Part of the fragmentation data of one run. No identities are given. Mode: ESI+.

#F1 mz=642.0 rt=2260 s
- strong (> 15 %): 359.3 361.3 339.4 303.3 337.3 360.3
- weak (≤ 15 %): 340.4 362.4 304.3 473.2

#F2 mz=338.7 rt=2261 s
- strong (> 15 %): 303.4 321.4 322.4 304.4
- weak (≤ 15 %): 321.7 268.4 177.4 254.4 149.5 240.4

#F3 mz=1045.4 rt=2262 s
- strong (> 15 %): 463.3 814.6 707.5 800.6 693.5 391.3 594.4 972.8 728.6 931.7

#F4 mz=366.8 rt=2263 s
- strong (> 15 %): 349.4 331.4 332.4 350.4
- weak (≤ 15 %): 282.4 240.3 254.4 149.5 296.4 351.4

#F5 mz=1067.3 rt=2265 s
- strong (> 15 %): 1048.8 1049.7 1030.8 1031.8 698.5 724.6 738.6
- weak (≤ 15 %): 711.4 1050.7 684.5

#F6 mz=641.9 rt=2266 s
- strong (> 15 %): 359.3 361.3 303.2 339.3 337.3
- weak (≤ 15 %): 360.3 596.1 631.0 265.3 340.4

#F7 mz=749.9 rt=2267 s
- strong (> 15 %): 641.6 642.6 413.3 615.5 580.3
- weak (≤ 15 %): 747.5 643.6 733.7 641.8 582.3

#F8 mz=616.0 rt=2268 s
- strong (> 15 %): 359.3 303.3 313.4 337.3
- weak (≤ 15 %): 360.3 335.3 338.3 314.4 304.2 227.5

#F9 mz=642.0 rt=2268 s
- strong (> 15 %): 359.3 361.3 303.3 360.3 339.4
- weak (≤ 15 %): 337.3 362.3 640.5 474.3 475.3

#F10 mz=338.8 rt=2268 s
- strong (> 15 %): 321.4 303.4 322.3 304.4
- weak (≤ 15 %): 149.5 282.4 163.4 268.4 254.4 177.5

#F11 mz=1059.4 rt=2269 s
- strong (> 15 %): 707.5 814.6 463.3 594.4 391.3 945.7 815.6 742.6 481.3 986.8

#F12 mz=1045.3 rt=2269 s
- strong (> 15 %): 463.3 391.3 800.6 594.4 693.5 814.6 707.5 481.3 931.7 972.8

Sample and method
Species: Actinobacteria
Mass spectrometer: amaZon ETD
Preparation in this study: 1 L cultures in IPS-2 medium extracted with EtOAc or BuOH; 100 ug analysed by LC-MS/MS on amaZon ETD ion trap.
Medium: IPS-2
Method: amaZon ETD ion trap
Strain: CNX657
Extract: butanol
Project: actinomycete CNQ796, CNQ027, CNP993, CNP994, CNT335, CNX449, CNX657 extracts
MassIVE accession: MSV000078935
